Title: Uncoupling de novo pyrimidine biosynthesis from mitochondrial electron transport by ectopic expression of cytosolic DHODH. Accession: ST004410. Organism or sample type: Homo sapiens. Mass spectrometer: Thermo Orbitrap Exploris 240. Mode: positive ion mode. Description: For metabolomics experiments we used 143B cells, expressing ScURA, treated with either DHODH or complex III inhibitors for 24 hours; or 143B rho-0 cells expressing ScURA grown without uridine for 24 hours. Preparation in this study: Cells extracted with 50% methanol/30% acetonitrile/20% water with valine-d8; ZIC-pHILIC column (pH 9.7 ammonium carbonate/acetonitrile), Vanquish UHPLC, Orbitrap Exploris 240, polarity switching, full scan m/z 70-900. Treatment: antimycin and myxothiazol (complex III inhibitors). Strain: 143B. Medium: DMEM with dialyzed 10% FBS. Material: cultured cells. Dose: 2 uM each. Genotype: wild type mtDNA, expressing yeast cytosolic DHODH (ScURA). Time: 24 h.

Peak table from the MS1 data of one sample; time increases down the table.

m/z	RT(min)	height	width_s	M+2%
240.144	11.59	1.0e5	17	-
212.089	11.59	7.8e4	23	-
428.037	11.62	6.5e4	10	-
277.927	11.65	7.5e4	25	-
709.672	11.70	6.3e4	113	-
841.701	11.70	6.1e4	16	-
833.066	11.72	6.6e4	8	-
252.163	11.73	2.9e5	11	-
175.113	11.73	7.9e4	7	-
175.113	11.76	1.1e5	10	-
240.144	11.78	1.1e5	4	-
175.124	11.81	1.6e5	14	-
158.092	11.81	1.3e5	15	-
176.116	11.84	3.1e5	15	-
373.065	11.84	1.5e5	15	-
116.071	11.84	1.3e5	27	-
395.047	11.84	7.6e4	13	-
219.083	11.84	6.2e4	12	-
571.011	11.84	6.2e4	12	-
197.101	11.86	2.1e5	16	-
142.948	11.87	1.6e5	6	-
112.087	11.87	1.5e5	28	-
111.055	11.87	1.5e5	4	-
130.098	11.87	1.4e5	13	-
127.098	11.87	1.1e5	8	-
70.065	11.87	1.1e5	17	-
175.125	11.87	6.4e4	11	-
175.123	11.89	1.4e5	15	-
240.144	11.89	1.3e5	7	-
386.207	11.89	9.2e4	15	-
527.047	11.89	6.4e4	17	-
841.785	11.90	6.9e4	5	-
240.144	11.92	1.1e5	9	-
102.128	11.92	9.1e4	273	-
212.099	11.93	1.9e5	6	-
213.095	11.95	6.6e4	19	-
223.181	11.95	6.4e4	322	-
212.089	11.98	8.3e4	22	-
894.800	12.04	6.2e4	8	-
416.874	12.06	9.5e4	157	-
841.868	12.06	7.2e4	11	-
213.095	12.07	7.3e4	7	-
410.041	12.09	1.2e5	193	-
240.144	12.11	1.2e5	13	-
158.081	12.11	6.3e4	114	-
858.218	12.14	6.6e4	7	-
859.433	12.15	8.5e4	5	-
859.504	12.15	8.3e4	20	-
859.576	12.15	6.8e4	19	-
801.203	12.15	6.5e4	14	-
212.090	12.17	8.3e4	7	-
859.362	12.20	8.0e4	9	-
858.288	12.21	8.1e4	10	-
800.068	12.21	6.3e4	8	-
857.070	12.21	6.2e4	7	-
213.094	12.23	6.3e4	7	-
110.071	12.26	3.0e5	78	-
841.868	12.31	8.1e4	7	-
224.113	12.34	6.2e4	302	-
240.143	12.35	1.3e5	32	-
209.033	12.35	1.0e5	60	-
253.023	12.37	1.9e5	71	-
387.961	12.37	1.1e5	66	-
255.019	12.37	7.8e4	62	-
563.925	12.39	1.1e5	59	-
212.098	12.40	1.7e5	7	-
156.079	12.43	7.6e4	8	-
108.056	12.45	1.9e5	4	-
97.040	12.45	9.5e4	6	-
434.849	12.45	7.4e4	8	-
240.144	12.46	1.1e5	8	-
213.095	12.51	8.1e4	20	-
714.643	12.53	1.2e5	7	-
212.088	12.53	7.8e4	36	-
841.869	12.53	6.5e4	20	-
212.090	12.54	8.3e4	17	-
212.089	12.68	8.8e4	24	-
342.212	12.70	6.7e4	293	-
714.810	12.71	7.3e4	10	-
212.099	12.73	2.4e5	8	-
841.701	12.73	7.4e4	13	-
374.905	12.79	1.1e5	135	-
212.090	12.79	8.2e4	11	-
375.921	12.79	6.4e4	132	-
714.560	12.84	6.2e4	10	-
885.465	12.87	7.6e4	7	-
296.971	12.92	6.8e4	131	-
408.855	12.93	1.3e5	129	-
240.144	12.93	1.1e5	17	-
411.918	12.95	7.4e4	129	-
106.086	12.96	6.7e4	214	-
150.113	13.00	1.1e5	310	-
880.828	13.00	6.6e4	83	-
714.643	13.01	7.3e4	15	-
354.940	13.03	1.4e5	124	-
240.144	13.03	1.2e5	7	-
176.967	13.03	6.2e4	5	-
113.107	13.04	1.7e5	193	-
199.169	13.04	1.1e5	376	-
390.882	13.04	8.0e4	131	-
397.993	13.07	9.2e4	122	-
315.942	13.09	1.7e5	156	-
550.869	13.10	1.5e5	123	-
409.853	13.10	1.2e5	126	-
273.955	13.10	7.1e4	157	-
585.817	13.12	8.6e4	121	-
528.899	13.15	1.0e6	127	-
273.918	13.17	1.2e5	159	-
213.095	13.17	7.6e4	40	-
274.915	13.17	6.6e4	139	-
212.098	13.20	2.0e5	7	-
552.858	13.20	1.3e5	82	-
352.941	13.20	1.0e5	11	-
431.909	13.20	8.4e4	133	-
414.863	13.21	9.4e4	117	-
574.827	13.21	7.3e4	138	-
586.814	13.25	6.4e4	108	-
607.799	13.26	6.4e4	117	-
240.143	13.28	1.3e5	19	-
376.894	13.28	8.9e4	109	-
213.095	13.29	8.2e4	55	-
314.944	13.32	9.2e4	163	-
353.939	13.35	1.3e5	134	-
259.966	13.35	1.3e5	132	-
566.845	13.35	1.1e5	129	-
212.212	13.35	8.3e4	166	-
222.029	13.35	7.9e4	89	-
284.197	13.37	5.8e5	261	-
257.153	13.37	9.6e4	110	-
239.967	13.37	9.5e4	138	-
286.213	13.37	6.4e4	57	-
390.891	13.39	6.6e4	146	-
704.864	13.42	3.1e5	113	-
584.819	13.42	1.1e5	127	-
285.200	13.42	9.8e4	161	-
214.927	13.42	7.5e4	140	-
235.966	13.43	2.3e5	133	-
255.945	13.43	1.7e5	134	-
552.845	13.43	1.1e5	124	-
392.915	13.43	1.1e5	130	-
290.944	13.43	8.4e4	148	-
178.975	13.45	9.7e4	136	-
428.276	13.51	8.8e4	165	-
107.070	13.53	7.2e4	371	-
393.920	13.56	1.1e5	99	-
139.123	13.59	1.5e5	213	-
158.961	13.62	1.4e5	130	-
212.090	13.62	7.9e4	11	-
550.881	13.64	1.1e6	136	-
280.994	13.64	2.0e5	152	-
156.991	13.67	2.9e5	248	-
115.964	13.67	1.6e5	247	-
240.144	13.67	1.3e5	24	-
275.913	13.67	1.3e5	17	-
111.092	13.67	8.7e4	195	-
184.181	13.67	8.4e4	188	-
434.847	13.67	7.0e4	12	-
87.092	13.70	8.3e4	119	-
606.802	13.71	8.6e4	128	-
588.827	13.71	7.7e4	96	-
340.268	13.73	9.1e4	222	-
212.102	13.73	8.4e4	24	-
430.837	13.78	1.1e5	154	-
257.978	13.79	1.8e5	156	-
212.089	13.79	7.8e4	35	-
574.840	13.81	9.2e4	82	-
264.253	13.81	7.0e4	367	-
220.935	13.84	9.4e5	179	-
726.847	13.84	3.3e5	128	-
412.864	13.84	7.4e4	139	-
316.285	13.85	6.8e4	308	-
339.264	13.89	4.2e5	244	-
193.998	13.90	9.9e5	140	-
572.851	13.90	9.2e4	100	-
302.976	13.90	7.5e4	149	-
212.099	13.92	2.0e5	7	-
398.875	13.93	1.1e5	89	-
88.076	13.96	2.3e5	381	-
115.123	13.96	1.7e5	200	-
412.873	13.96	7.9e4	52	-
220.935	13.98	1.1e6	8	-
396.887	14.00	1.2e5	137	-
748.829	14.04	2.9e5	87	-
236.909	14.06	8.6e4	50	-
257.948	14.06	8.5e4	56	-
431.835	14.06	6.8e4	133	-
148.097	14.07	1.5e5	382	-
212.090	14.07	9.1e4	19	-
176.967	14.07	7.3e4	18	-
212.102	14.07	6.8e4	16	-
572.863	14.10	7.4e5	89	-
770.811	14.10	1.8e5	25	-
258.891	14.12	6.2e4	16	-
594.846	14.13	5.3e5	17	-
792.793	14.13	1.3e5	10	-
420.857	14.13	1.0e5	31	-
202.925	14.13	8.9e4	8	-
418.881	14.15	1.1e6	10	-
128.954	14.15	8.6e5	4	-
146.165	14.15	5.5e5	3	-
616.828	14.15	3.9e5	7	-
340.894	14.15	9.9e4	9	-
814.775	14.15	8.7e4	8	-
294.866	14.15	7.9e4	22	-
302.896	14.15	6.0e4	8	-
440.863	14.17	9.4e5	7	-
638.810	14.17	3.3e5	7	-
240.144	14.17	1.4e5	48	-
836.756	14.17	8.8e4	5	-
362.876	14.17	8.6e4	7	-
280.914	14.17	6.7e4	19	-
858.738	14.17	6.5e4	5	-
462.845	14.18	7.3e5	6	-
660.792	14.18	2.5e5	6	-
682.774	14.18	2.1e5	6	-
766.756	14.18	8.1e4	5	-
322.890	14.18	6.3e4	7	-
484.827	14.20	3.8e5	6	-
546.828	14.20	2.4e5	7	-
568.810	14.20	1.7e5	6	-
304.892	14.20	1.5e5	8	-
590.792	14.20	1.4e5	6	-
630.810	14.20	1.4e5	6	-
736.774	14.20	8.0e4	6	-
506.809	14.20	7.9e4	5	-
652.792	14.20	7.5e4	5	-
186.912	14.20	6.9e4	7	-
714.792	14.20	6.2e4	5	-
286.881	14.21	9.5e5	8	-
326.874	14.21	6.0e5	7	-
370.863	14.21	3.0e5	7	-
348.881	14.21	2.7e5	36	-
432.864	14.21	1.7e5	7	-
392.845	14.23	3.3e5	7	-
538.828	14.23	2.2e5	7	-
516.846	14.23	2.1e5	33	-
560.810	14.23	1.8e5	7	-
203.223	14.23	1.0e5	16	-
410.882	14.23	8.7e4	8	-
582.792	14.23	8.1e4	7	-
728.775	14.23	7.4e4	6	-
750.757	14.23	6.6e4	6	-
666.775	14.24	1.2e5	7	-
790.775	14.24	9.8e4	6	-
764.793	14.24	7.6e4	5	-
768.793	14.24	6.8e4	11	-
688.757	14.24	6.8e4	9	-
852.776	14.24	6.6e4	8	-
299.258	14.31	1.4e5	368	-
68.727	14.32	6.4e4	4	-
316.188	14.34	3.0e5	16	-
261.121	14.34	1.2e5	12	-
89.107	14.35	1.3e5	13	-
296.052	14.35	8.1e4	7	-
235.080	14.35	6.9e4	9	-
158.165	14.38	3.7e5	21	-
432.838	14.38	1.7e5	13	-
644.793	14.38	1.6e5	9	-
85.220	14.38	1.2e5	7	-
234.911	14.40	8.4e5	6	-
128.949	14.40	3.9e5	13	-
68.728	14.40	3.3e5	6	-
305.157	14.40	1.1e5	7	-
316.907	14.40	8.0e4	7	-
128.950	14.42	9.6e5	7	-
234.077	14.42	8.7e5	29	-
63.428	14.42	3.3e5	5	-
684.811	14.42	2.3e5	13	-
292.876	14.42	2.2e5	17	-
494.864	14.42	1.6e5	23	-
226.905	14.42	1.1e5	17	-
274.900	14.43	5.7e5	8	-
128.947	14.43	2.5e5	12	-
289.126	14.43	1.8e5	10	-
332.869	14.43	1.6e5	22	-
274.918	14.45	8.1e5	17	-
317.916	14.45	4.9e5	18	-
435.855	14.45	3.9e5	17	-
72.759	14.45	3.4e5	6	-
783.779	14.45	2.3e5	12	-
848.721	14.45	1.9e5	8	-
215.089	14.45	1.7e5	21	-
234.932	14.45	1.7e5	9	-
227.201	14.45	1.2e5	383	-
659.779	14.46	4.5e5	15	-
226.928	14.46	3.8e5	9	-
572.807	14.46	3.5e5	15	-
253.932	14.46	3.0e5	20	-
454.846	14.46	2.8e5	26	-
382.905	14.46	2.0e5	17	-
95.219	14.46	1.6e5	6	-
111.712	14.46	1.2e5	6	-
614.827	14.46	1.0e5	6	-
130.958	14.48	1.1e6	21	-
382.879	14.48	9.1e5	18	-
655.833	14.48	8.0e5	15	-
466.843	14.48	4.9e5	16	-
274.936	14.48	4.8e5	21	-
655.332	14.48	4.3e5	16	-
582.340	14.48	3.6e5	13	-
234.907	14.48	3.6e5	18	-
644.841	14.48	3.1e5	12	-
803.287	14.48	2.5e5	13	-
85.221	14.48	2.3e5	8	-
688.304	14.48	2.2e5	15	-
128.933	14.48	2.1e5	19	-
520.339	14.48	1.9e5	11	-
432.864	14.48	1.9e5	23	-
128.943	14.48	1.7e5	19	-
234.868	14.48	1.5e5	19	-
658.793	14.48	1.4e5	6	-
743.761	14.48	1.4e5	12	-
319.904	14.49	1.1e6	19	-
234.924	14.49	1.0e6	12	-
625.789	14.49	9.5e5	12	-
559.856	14.49	5.7e5	11	-
717.332	14.49	5.3e5	10	-
168.941	14.49	4.5e5	14	-
168.950	14.49	4.5e5	21	-
517.865	14.49	3.4e5	8	-
245.100	14.49	2.8e5	13	-
62.981	14.49	2.8e5	10	-
659.277	14.49	2.6e5	7	-
865.788	14.49	2.5e5	10	-
638.798	14.49	2.4e5	17	-
128.945	14.49	2.3e5	20	-
540.349	14.49	2.0e5	16	-
79.725	14.49	1.5e5	18	-
464.871	14.49	1.5e5	15	-
256.059	14.49	1.1e5	12	-
274.901	14.51	8.8e5	18	-
813.776	14.51	8.7e5	12	-
770.314	14.51	8.2e5	9	-
784.735	14.51	7.1e5	9	-
663.848	14.51	6.0e5	10	-
340.868	14.51	4.9e5	15	-
528.856	14.51	4.9e5	11	-
359.896	14.51	4.8e5	14	-
824.768	14.51	4.8e5	10	-
793.767	14.51	4.5e5	6	-
340.893	14.51	4.5e5	19	-
843.305	14.51	4.4e5	11	-
234.928	14.51	4.1e5	19	-
762.767	14.51	4.1e5	12	-
759.824	14.51	4.0e5	11	-
817.722	14.51	3.7e5	15	-
866.732	14.51	3.4e5	14	-
380.859	14.51	3.3e5	14	-
761.296	14.51	3.1e5	10	-
837.718	14.51	2.9e5	8	-
142.967	14.51	2.8e5	13	-
68.312	14.51	2.6e5	10	-
446.826	14.51	2.4e5	13	-
708.814	14.51	2.4e5	14	-
624.832	14.51	2.3e5	15	-
748.331	14.51	1.4e5	8	-
780.832	14.51	1.3e5	15	-
91.422	14.51	1.3e5	14	-
600.828	14.51	1.1e5	13	-
742.758	14.52	1.0e6	16	-
603.820	14.52	9.8e5	14	-
802.785	14.52	9.6e5	13	-
826.740	14.52	9.3e5	15	-
234.911	14.52	9.0e5	7	-
711.757	14.52	8.0e5	11	-
801.816	14.52	7.5e5	13	-
625.803	14.52	6.0e5	11	-
740.785	14.52	5.9e5	13	-
862.813	14.52	5.9e5	16	-
709.785	14.52	5.5e5	14	-
499.829	14.52	5.4e5	9	-
497.856	14.52	5.2e5	13	-
789.822	14.52	4.9e5	14	-
678.816	14.52	4.1e5	15	-
719.305	14.52	3.7e5	10	-
866.758	14.52	3.3e5	16	-
689.775	14.52	3.2e5	16	-
773.758	14.52	3.1e5	10	-
886.768	14.52	3.1e5	12	-
442.875	14.52	3.0e5	17	-
72.081	14.52	2.8e5	26	-
79.648	14.52	2.8e5	15	-
700.768	14.52	2.8e5	12	-
772.287	14.52	2.7e5	14	-
254.932	14.52	2.7e5	13	-
660.780	14.52	2.3e5	16	-
65.867	14.52	2.2e5	16	-
668.295	14.52	1.8e5	9	-
602.850	14.52	1.8e5	8	-
77.644	14.52	1.8e5	14	-
209.942	14.52	1.5e5	17	-
578.847	14.52	1.4e5	23	-
274.891	14.52	1.3e5	9	-
90.201	14.52	1.2e5	9	-
76.203	14.52	1.2e5	7	-
464.857	14.54	1.0e6	16	-
550.838	14.54	1.0e6	15	-
687.803	14.54	1.0e6	13	-
844.776	14.54	1.0e6	12	-
729.794	14.54	9.4e5	14	-
